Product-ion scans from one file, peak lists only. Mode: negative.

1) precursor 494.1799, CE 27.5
61.9884; 4.40 | 135.0454; 2.90 | 149.0245; 2.00 | 213.0917; 3.70 | 225.0923; 29.49 | 226.0981; 3.70 | 365.2122; 49.71 | 366.2163; 4.10 |
391.1921; 2.10 | 409.2022; 100.00 | 410.2056; 9.50 | 494.1802; 18.51

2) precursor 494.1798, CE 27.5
105.0349; 2.10 | 135.0453; 3.00 | 136.0533; 11.40 | 183.0821; 2.30 | 225.0921; 10.10 | 226.0996; 2.90 | 227.1079; 43.70 | 228.1111; 2.90 |
347.2014; 7.60 | 373.1807; 3.70 | 391.1920; 8.10 | 409.2024; 100.00 | 410.2057; 10.10 | 494.1795; 2.10

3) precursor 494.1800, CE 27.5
61.9884; 2.90 | 107.0502; 4.50 | 135.0454; 13.50 | 213.0921; 4.30 | 225.0926; 6.90 | 226.0998; 6.60 | 277.1598; 3.70 | 295.1703; 14.10 |
365.2119; 9.60 | 391.1918; 36.89 | 392.1945; 3.90 | 409.2021; 100.00 | 410.2055; 11.10 | 494.1798; 5.40

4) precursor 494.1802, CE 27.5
107.0504; 3.40 | 135.0455; 10.10 | 213.0927; 4.80 | 225.0922; 21.40 | 226.0996; 5.30 | 237.0921; 4.70 | 307.1708; 9.20 | 347.2018; 12.60 |
365.2131; 3.60 | 373.1808; 7.40 | 391.1915; 11.80 | 409.2023; 100.00 | 410.2062; 10.20 | 494.1810; 7.30

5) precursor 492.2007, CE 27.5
61.9883; 3.40 | 107.0501; 2.60 | 225.0924; 34.50 | 226.0989; 3.30 | 239.1087; 3.40 | 279.1393; 20.40 | 363.2333; 34.20 | 364.2370; 5.00 |
407.2231; 100.00 | 408.2264; 11.20 | 448.2937; 2.70 | 492.2015; 5.50

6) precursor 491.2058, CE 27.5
59.0139; 3.50 | 135.0455; 3.90 | 136.0532; 12.00 | 225.0924; 12.70 | 226.0996; 3.10 | 227.1080; 49.29 | 237.0925; 2.80 | 347.2025; 7.40 |
371.1981; 3.60 | 373.1805; 3.40 | 391.1921; 8.70 | 409.2022; 100.00 | 410.2060; 10.30 | 415.1912; 5.10

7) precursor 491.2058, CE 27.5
107.0504; 4.10 | 135.0454; 14.29 | 213.0925; 4.00 | 225.0927; 7.00 | 226.1000; 6.90 | 265.0861; 3.20 | 285.0406; 4.50 | 295.1705; 14.00 |
365.2125; 10.30 | 391.1917; 42.90 | 392.1965; 3.50 | 409.2021; 100.00 | 410.2046; 9.60 | 431.1723; 11.30

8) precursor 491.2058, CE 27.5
59.0139; 3.70 | 135.0455; 11.40 | 225.0923; 18.99 | 226.0994; 6.60 | 237.0916; 4.10 | 285.0405; 11.50 | 286.0479; 3.60 | 307.1705; 8.60 |
347.2016; 10.00 | 373.1807; 5.40 | 391.1914; 9.10 | 409.2022; 100.00 | 410.2062; 10.30 | 431.1709; 9.00

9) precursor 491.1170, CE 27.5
99.9259; 16.60 | 115.9209; 6.30 | 116.9287; 100.00 | 117.9290; 3.70 | 223.0766; 3.30 | 360.0460; 4.30 | 371.1647; 5.30 | 389.1760; 6.10 |
392.0363; 2.70 | 404.0358; 38.99 | 405.0390; 4.50 | 473.1065; 36.89 | 474.1090; 5.10 | 491.1169; 4.70

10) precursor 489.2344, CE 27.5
59.0139; 100.00

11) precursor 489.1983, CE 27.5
59.0138; 100.00 | 71.0139; 2.40 | 101.0244; 2.00 | 107.0139; 2.10 | 133.0296; 6.90 | 151.0039; 3.60 | 175.0401; 2.70 | 199.0404; 2.30 |
284.0331; 6.50 | 285.0406; 86.52 | 286.0441; 6.00

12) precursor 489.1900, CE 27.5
59.0138; 10.40 | 211.0769; 3.50 | 223.0766; 30.40 | 224.0836; 7.70 | 237.0922; 3.40 | 263.0716; 10.50 | 293.1552; 7.70 | 318.1255; 4.80 |
319.1337; 4.40 | 363.1968; 13.40 | 389.1756; 17.50 | 407.1864; 100.00 | 408.1895; 9.60 | 429.1554; 8.70

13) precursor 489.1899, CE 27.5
59.0138; 19.90 | 133.0298; 11.60 | 192.0430; 50.88 | 207.0664; 55.18 | 223.0766; 38.60 | 224.0831; 7.60 | 282.0533; 10.10 | 305.1553; 7.80 |
309.1016; 7.10 | 345.1866; 9.40 | 389.1761; 9.70 | 407.1864; 100.00 | 408.1887; 10.00 | 429.1545; 7.70

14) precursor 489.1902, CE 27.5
59.0139; 21.70 | 61.9884; 3.10 | 68.9982; 4.30 | 135.0457; 5.30 | 136.0167; 6.30 | 164.0117; 3.70 | 175.0397; 3.60 | 176.0475; 6.80 |
204.0427; 7.00 | 279.0668; 5.50 | 308.1063; 5.40 | 407.1867; 100.00 | 408.1905; 9.70 | 429.1542; 4.60

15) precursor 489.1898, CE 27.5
59.0139; 8.90 | 136.0167; 4.10 | 164.0115; 2.40 | 225.0933; 2.90 | 303.1243; 2.70 | 407.1867; 100.00 | 408.1903; 10.70 | 429.1564; 4.60 |
447.1671; 2.30

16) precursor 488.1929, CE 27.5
59.0138; 21.30 | 61.9884; 100.00 | 83.0503; 3.30 | 191.1082; 6.10 | 229.0855; 3.20 | 231.1040; 4.00 | 261.1499; 9.40 | 300.1381; 3.90 |
301.1436; 10.00 | 319.1553; 17.60 | 407.1848; 5.80 | 425.1972; 73.19 | 426.1984; 5.90 | 428.2130; 5.30

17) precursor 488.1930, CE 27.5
59.0137; 2.70 | 61.9883; 100.00 | 122.0374; 4.60 | 171.0823; 2.80 | 213.0923; 19.80 | 237.0925; 6.00 | 239.0723; 2.20 | 241.0871; 29.00 |
242.0912; 2.10 | 285.0771; 61.91 | 286.0802; 4.80 | 425.1971; 31.81 | 426.1997; 4.00

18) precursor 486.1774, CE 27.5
61.9884; 100.00 | 405.1730; 2.00 | 423.1829; 5.20

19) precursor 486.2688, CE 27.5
88.0405; 52.39 | 163.1134; 3.00 | 187.1131; 2.90 | 337.2176; 100.00 | 338.2205; 10.00 | 486.2697; 10.70

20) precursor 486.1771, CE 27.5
53.0711; 7.20 | 59.0138; 17.20 | 61.9884; 100.00 | 83.0406; 7.60 | 135.0245; 8.30 | 136.9718; 8.60 | 152.9168; 8.50 | 171.0088; 8.90 |
225.2777; 8.20 | 268.2307; 9.80 | 309.1490; 36.01 | 313.1431; 10.40 | 423.1830; 12.10

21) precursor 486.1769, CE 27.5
59.0138; 6.50 | 61.9884; 100.00 | 70.9643; 2.10 | 83.0506; 2.50 | 176.9337; 2.00 | 317.1389; 2.50 | 336.2027; 2.30 | 423.1816; 15.80

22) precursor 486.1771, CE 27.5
59.0138; 8.00 | 61.9884; 100.00 | 160.8423; 7.70 | 167.0870; 3.40 | 169.0658; 6.90 | 211.0765; 46.80 | 235.0761; 7.80 | 237.0549; 4.30 |
239.0715; 39.31 | 283.0614; 79.00 | 284.0648; 5.80 | 371.1276; 3.70 | 423.1821; 45.80 | 424.1858; 4.60

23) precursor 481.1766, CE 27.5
175.0399; 5.20 | 176.0484; 4.40 | 225.0921; 42.70 | 226.0981; 5.80 | 237.0923; 7.40 | 239.1084; 6.80 | 245.0435; 3.60 | 255.2331; 6.80 |
267.1031; 6.00 | 281.1549; 7.70 | 309.1861; 22.09 | 379.2279; 9.20 | 423.2182; 100.00 | 424.2216; 11.40

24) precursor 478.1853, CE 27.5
61.9883; 4.20 | 78.9592; 7.00 | 107.0502; 3.90 | 135.0454; 9.80 | 225.0921; 7.20 | 226.0997; 5.50 | 305.1914; 6.20 | 331.2061; 3.10 |
349.2172; 24.69 | 375.1967; 36.30 | 376.2010; 4.00 | 393.2073; 100.00 | 394.2102; 10.80 | 478.1884; 5.10

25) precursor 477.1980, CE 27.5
59.0139; 47.61 | 71.0139; 25.20 | 75.0089; 17.60 | 85.0296; 21.70 | 87.0088; 7.80 | 89.0244; 7.70 | 99.0091; 11.50 | 113.0246; 20.20 |
165.1286; 33.91 | 183.1393; 42.31 | 227.1282; 9.70 | 249.0615; 15.30 | 267.0724; 28.00 | 477.1952; 100.00

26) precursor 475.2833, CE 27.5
59.0139; 48.71 | 78.9592; 12.00 | 235.0766; 17.50 | 263.0715; 34.91 | 275.0711; 20.00 | 277.2172; 18.10 | 289.0503; 20.00 | 301.0506; 13.60 |
309.1505; 15.20 | 353.1396; 32.40 | 387.1967; 100.00 | 388.1995; 12.70 | 413.1755; 67.58 | 431.1854; 48.90

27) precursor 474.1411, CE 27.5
59.0137; 8.70 | 61.9884; 19.60 | 71.0138; 2.50 | 79.9573; 2.80 | 96.9603; 100.00 | 99.9258; 3.40 | 108.0219; 4.20 | 118.8996; 11.50 |
118.9420; 5.60 | 123.0453; 3.80 | 160.8422; 40.99 | 167.0351; 17.60 | 168.0378; 2.60 | 411.1428; 3.50

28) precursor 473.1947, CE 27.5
59.0137; 3.30 | 179.0864; 3.60 | 223.0765; 30.59 | 224.0831; 6.90 | 225.0915; 2.90 | 235.0759; 3.20 | 264.0783; 4.60 | 303.1022; 6.70 |
304.1114; 8.90 | 347.2019; 30.59 | 348.2039; 2.50 | 373.1812; 23.90 | 391.1917; 100.00 | 392.1950; 14.60

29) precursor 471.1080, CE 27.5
59.0138; 10.00 | 71.0139; 2.30 | 79.9574; 2.50 | 96.9602; 100.00

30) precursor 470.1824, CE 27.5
59.0137; 10.50 | 61.9884; 100.00 | 109.1119; 4.00 | 407.1851; 7.90 | 457.9174; 5.10

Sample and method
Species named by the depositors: Amorpha fruticosa
Acquired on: Q Exactive
Study: Reference metabolome of Amorpha fruticosa, several tissues, redundant spectra removed
